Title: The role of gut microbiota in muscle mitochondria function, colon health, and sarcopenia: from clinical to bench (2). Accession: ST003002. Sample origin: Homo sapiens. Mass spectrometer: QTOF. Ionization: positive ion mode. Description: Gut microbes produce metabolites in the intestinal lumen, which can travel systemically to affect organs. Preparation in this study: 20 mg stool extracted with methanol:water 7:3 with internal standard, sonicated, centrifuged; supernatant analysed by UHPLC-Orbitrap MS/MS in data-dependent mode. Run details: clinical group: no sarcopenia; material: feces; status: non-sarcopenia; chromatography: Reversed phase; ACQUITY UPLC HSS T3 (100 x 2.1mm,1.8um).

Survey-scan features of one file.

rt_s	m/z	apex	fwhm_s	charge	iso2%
459	333.242	1.2e3	4	-	-
459	429.239	9.6e2	3	-	-
459	819.514	6.6e2	2	-	-
459	408.311	6.0e2	2	-	-
459	498.243	4.3e2	2	-	-
459	322.274	3.8e2	2	-	-
460	309.257	4.1e2	2	-	-
461	437.287	1.2e3	4	-	-
461	379.284	5.8e2	2	-	-
462	291.193	7.2e2	40	-	-
462	375.253	3.6e2	2	-	-
462	228.129	2.9e2	17	-	-
463	295.117	6.4e2	4	-	-
464	91.055	1.1e3	4	-	-
464	846.440	8.1e2	2	-	-
464	460.269	7.6e2	4	-	-
464	107.086	7.5e2	4	-	-
464	397.200	4.4e2	3	-	-
464	751.436	7.6e2	2	-	-
464	473.264	6.5e2	3	-	-
464	446.252	4.4e2	3	-	-
465	315.252	3.0e2	2	-	-
465	262.982	3.3e2	13	-	-
466	233.154	8.8e2	5	-	-
466	251.201	6.2e2	23	-	-
466	490.351	4.7e2	6	-	-
467	411.251	4.0e2	2	-	-
467	81.071	3.7e2	6	-	-
467	309.205	3.5e2	16	-	-
468	466.352	1.0e3	3	-	-
468	375.251	1.0e3	9	1	-
468	453.281	7.5e2	4	-	-
468	406.295	6.8e2	3	-	-
468	393.262	6.0e2	15	-	-
468	413.290	2.9e2	3	-	-
469	396.282	2.8e2	3	-	-
469	357.279	4.8e2	7	-	-
470	377.268	4.0e2	4	-	-
470	235.170	3.5e2	3	-	-
470	386.289	4.2e2	6	-	-
470	332.280	3.8e2	2	-	-
471	297.242	1.3e3	6	-	-
471	279.232	6.3e2	12	-	-
471	130.160	3.3e2	12	-	-
471	281.247	1.1e3	30	-	-
471	333.242	1.0e3	8	-	-
472	311.221	4.0e2	28	-	-
472	322.278	4.9e2	3	-	-
473	321.278	1.2e3	4	-	-
473	349.237	5.5e2	6	-	-
473	293.174	4.5e2	2	-	-
473	346.258	3.9e2	16	-	-
473	304.300	3.5e2	3	-	-
474	69.995	3.1e2	5	-	-
475	177.128	3.4e2	2	-	-
476	95.086	4.0e2	17	-	-
476	209.154	1.1e3	3	-	-
476	231.138	5.7e2	3	-	-
476	517.350	4.9e2	16	-	-
476	331.226	4.3e2	8	-	-
476	299.237	2.8e2	5	-	-
477	249.148	6.5e2	3	-	-
477	465.224	5.5e2	6	-	-
477	201.164	5.4e2	8	-	-
477	409.258	5.2e2	10	-	-
477	324.290	3.4e2	3	-	-
477	599.407	3.1e2	4	-	-
477	211.133	8.9e2	7	-	-
477	119.085	6.5e2	4	-	-
477	219.175	6.0e2	9	-	-
478	81.033	5.6e2	9	-	-
478	94.041	3.6e2	27	-	-
478	193.123	5.2e2	15	-	-
479	158.997	3.1e2	6	-	-
479	487.341	3.4e2	2	-	-
480	462.259	8.2e2	4	-	-
480	379.283	4.2e2	3	-	-
480	452.249	3.8e2	4	-	-
482	331.227	3.8e2	3	-	-
484	373.235	6.8e2	5	-	-
484	321.240	5.5e2	22	-	-
484	319.224	8.1e2	25	-	-
484	300.289	5.3e2	4	-	-
484	262.982	4.9e2	24	-	-
484	228.129	3.7e2	22	-	-
484	321.278	3.3e2	3	-	-
485	467.240	5.9e2	3	-	-
485	163.133	4.2e2	35	-	-
485	338.968	4.1e2	40	-	-
485	107.967	4.1e2	16	-	-
485	339.253	4.0e2	7	-	-
486	432.238	8.3e2	4	-	-
486	332.278	2.7e2	5	-	-
486	119.085	4.5e2	4	-	-
487	98.962	3.0e2	11	-	-
487	357.279	6.8e2	2	-	-
487	217.158	6.4e2	8	-	-
488	459.346	2.7e2	4	-	-
488	104.993	6.0e2	25	-	-
488	517.349	5.5e2	5	-	-
